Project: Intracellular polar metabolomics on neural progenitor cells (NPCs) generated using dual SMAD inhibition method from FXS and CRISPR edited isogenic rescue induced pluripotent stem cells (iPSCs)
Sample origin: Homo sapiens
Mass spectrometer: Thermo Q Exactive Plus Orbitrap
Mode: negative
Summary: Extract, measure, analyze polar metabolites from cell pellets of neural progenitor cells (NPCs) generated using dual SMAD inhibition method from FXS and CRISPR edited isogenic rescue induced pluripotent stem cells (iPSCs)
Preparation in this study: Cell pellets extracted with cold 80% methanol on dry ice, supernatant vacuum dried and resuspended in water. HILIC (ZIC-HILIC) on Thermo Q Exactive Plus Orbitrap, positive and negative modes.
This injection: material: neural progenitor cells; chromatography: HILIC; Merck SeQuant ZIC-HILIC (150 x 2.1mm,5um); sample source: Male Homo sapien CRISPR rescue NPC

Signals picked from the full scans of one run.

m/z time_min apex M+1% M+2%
172.957 12.17 1.2e7 - -
94.979 12.21 2.0e7 - -
292.892 12.21 1.3e6 - -
174.954 12.21 9.3e5 - -
232.925 12.24 2.7e6 - -
172.957 12.31 1.4e7 - -
154.946 12.31 5.5e6 - -
173.957 12.31 1.5e6 - -
94.979 12.33 1.9e7 - -
83.024 12.50 1.1e6 - -
320.062 12.53 7.3e7 12 2
302.052 12.53 4.5e7 12 2
240.051 12.53 1.2e7 11 -
76.969 12.53 4.2e6 - -
110.024 12.53 3.9e6 - -
216.051 12.53 1.5e6 - -
284.042 12.53 1.0e6 - -
128.034 12.55 3.9e6 - -
94.979 12.62 1.9e7 - -
172.957 12.69 1.3e7 - -
76.969 12.69 4.9e6 - -
76.969 12.77 4.9e6 - -
292.892 12.77 1.4e6 - -
172.957 12.81 1.5e7 - -
94.979 12.84 2.0e7 - -
174.954 12.98 1.2e6 - -
172.957 13.01 1.7e7 - -
173.103 13.01 2.7e6 8 -
154.946 13.03 6.7e6 - -
76.969 13.03 4.8e6 - -
232.925 13.03 3.3e6 - -
94.979 13.05 2.0e7 - -
172.957 13.15 1.6e7 - -
310.902 13.15 9.6e5 - -
128.034 13.25 2.9e6 - -
172.957 13.37 1.5e7 - -
94.979 13.39 1.9e7 - -
128.034 13.39 3.0e6 - -
172.957 13.58 1.5e7 - -
94.979 13.97 2.0e7 - -
172.957 13.99 1.5e7 0 -
94.979 14.04 1.9e7 - -
76.969 14.11 4.4e6 - -
94.979 14.33 1.9e7 - -
76.969 14.33 4.4e6 - -
94.979 14.40 1.8e7 - -
94.979 14.52 1.8e7 - -
76.969 14.55 4.3e6 - -
94.979 14.69 1.7e7 - -
172.957 14.74 1.3e7 - -
94.979 14.76 1.8e7 - -
172.957 14.83 1.3e7 - -
172.957 15.00 1.3e7 - -
94.979 15.10 1.8e7 - -
172.957 15.20 1.3e7 - -
94.979 15.29 1.8e7 - -
94.979 15.51 1.7e7 - -
94.979 15.68 1.6e7 - -
406.903 15.70 2.7e6 20 -
172.957 15.72 9.3e6 - -
94.979 15.77 1.5e7 - -
172.957 15.82 8.3e6 - -
94.992 15.94 1.0e6 - -
134.035 15.94 9.4e5 - -
94.979 16.18 1.5e7 - -
94.979 16.28 1.4e7 - -
